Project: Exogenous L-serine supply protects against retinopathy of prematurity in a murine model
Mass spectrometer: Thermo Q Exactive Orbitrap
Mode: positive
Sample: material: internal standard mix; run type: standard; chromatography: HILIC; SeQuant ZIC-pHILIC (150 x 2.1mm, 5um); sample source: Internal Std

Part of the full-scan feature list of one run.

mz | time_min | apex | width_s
237.9103 | 0.19 | 1.3e5 | 13
233.9141 | 0.21 | 7.0e5 | 162
102.0916 | 0.21 | 1.3e5 | 23
103.9553 | 0.24 | 1.3e5 | 10
349.0735 | 0.46 | 6.9e4 | 48
103.9554 | 0.50 | 1.3e5 | 29
98.0716 | 0.61 | 6.0e5 | 5
101.0712 | 0.61 | 2.1e5 | 5
110.0714 | 0.61 | 2.0e5 | 5
140.0815 | 0.61 | 2.0e5 | 5
137.0819 | 0.61 | 1.8e5 | 5
112.0870 | 0.61 | 1.7e5 | 5
117.0659 | 0.61 | 6.8e4 | 5
128.0817 | 0.61 | 6.6e4 | 5
98.0716 | 0.96 | 1.3e6 | 6
101.0712 | 0.96 | 6.0e5 | 6
112.0870 | 0.96 | 3.7e5 | 6
140.0815 | 0.96 | 3.7e5 | 6
110.0714 | 0.96 | 3.3e5 | 6
84.0561 | 0.96 | 3.1e5 | 6
102.0664 | 0.96 | 2.9e5 | 6
87.0557 | 0.96 | 2.8e5 | 6
137.0819 | 0.96 | 2.8e5 | 6
117.0659 | 0.96 | 2.4e5 | 6
113.0710 | 0.96 | 2.2e5 | 6
128.0817 | 0.96 | 1.9e5 | 6
75.0558 | 0.96 | 1.9e5 | 6
126.0661 | 0.96 | 1.9e5 | 6
100.0508 | 0.96 | 1.7e5 | 6
89.0714 | 0.96 | 1.5e5 | 6
156.0763 | 0.96 | 1.3e5 | 6
103.0504 | 0.96 | 1.3e5 | 6
88.0510 | 0.96 | 1.3e5 | 158
85.0401 | 0.96 | 1.2e5 | 8
91.0506 | 0.96 | 1.1e5 | 6
95.0607 | 0.96 | 1.1e5 | 6
141.0768 | 0.96 | 1.1e5 | 6
116.0819 | 0.96 | 1.1e5 | 6
151.0975 | 0.96 | 1.1e5 | 6
138.0659 | 0.96 | 1.0e5 | 6
155.0923 | 0.96 | 9.4e4 | 6
89.0350 | 0.96 | 9.4e4 | 6
154.0970 | 0.96 | 9.0e4 | 6
142.0609 | 0.96 | 8.1e4 | 6
103.0868 | 0.96 | 7.7e4 | 6
115.0866 | 0.96 | 7.6e4 | 6
131.0813 | 0.96 | 7.4e4 | 6
144.0765 | 0.96 | 7.4e4 | 6
153.0766 | 0.96 | 7.1e4 | 6
99.0668 | 0.96 | 6.9e4 | 6
170.0919 | 0.96 | 6.8e4 | 6
123.0665 | 0.96 | 6.8e4 | 7
167.0922 | 0.96 | 6.4e4 | 6
139.0975 | 0.96 | 6.3e4 | 6
105.9536 | 1.08 | 6.3e4 | 13
103.9554 | 1.10 | 1.5e5 | 21
103.9554 | 1.18 | 1.5e5 | 13
103.9554 | 1.41 | 1.5e5 | 8
98.0715 | 1.54 | 1.8e6 | 6
101.0712 | 1.54 | 1.2e6 | 6
112.0870 | 1.54 | 5.3e5 | 6
140.0815 | 1.54 | 4.3e5 | 6
110.0714 | 1.54 | 4.1e5 | 6
97.0764 | 1.54 | 4.0e5 | 6
87.0557 | 1.54 | 3.9e5 | 6
117.0658 | 1.54 | 3.8e5 | 6
102.0664 | 1.54 | 3.8e5 | 6
73.0766 | 1.54 | 3.2e5 | 6
137.0819 | 1.54 | 2.9e5 | 6
99.0556 | 1.54 | 2.8e5 | 8
84.0561 | 1.54 | 2.7e5 | 10
122.0713 | 1.54 | 2.7e5 | 6
113.0710 | 1.54 | 2.5e5 | 6
128.0817 | 1.54 | 2.4e5 | 6
85.0765 | 1.54 | 2.1e5 | 6
89.0713 | 1.54 | 2.0e5 | 6
75.0558 | 1.54 | 2.0e5 | 6
116.0818 | 1.54 | 1.9e5 | 6
103.0868 | 1.54 | 1.9e5 | 6
115.0866 | 1.54 | 1.8e5 | 6
126.0661 | 1.54 | 1.7e5 | 6
131.0812 | 1.54 | 1.5e5 | 6
154.0970 | 1.54 | 1.4e5 | 6
127.0865 | 1.54 | 1.4e5 | 6
100.0508 | 1.54 | 1.4e5 | 6
155.0923 | 1.54 | 1.4e5 | 6
151.0975 | 1.54 | 1.4e5 | 6
156.0763 | 1.54 | 1.3e5 | 6
103.0504 | 1.54 | 1.3e5 | 6
141.0768 | 1.54 | 1.2e5 | 6
136.0867 | 1.54 | 1.2e5 | 6
144.0765 | 1.54 | 1.1e5 | 6
142.0972 | 1.54 | 1.1e5 | 6
95.0607 | 1.54 | 1.1e5 | 6
91.0506 | 1.54 | 1.1e5 | 6
170.0919 | 1.54 | 9.8e4 | 6
138.0659 | 1.54 | 9.3e4 | 10
130.0609 | 1.54 | 9.2e4 | 6
139.0975 | 1.54 | 9.0e4 | 6
167.0922 | 1.54 | 8.7e4 | 6
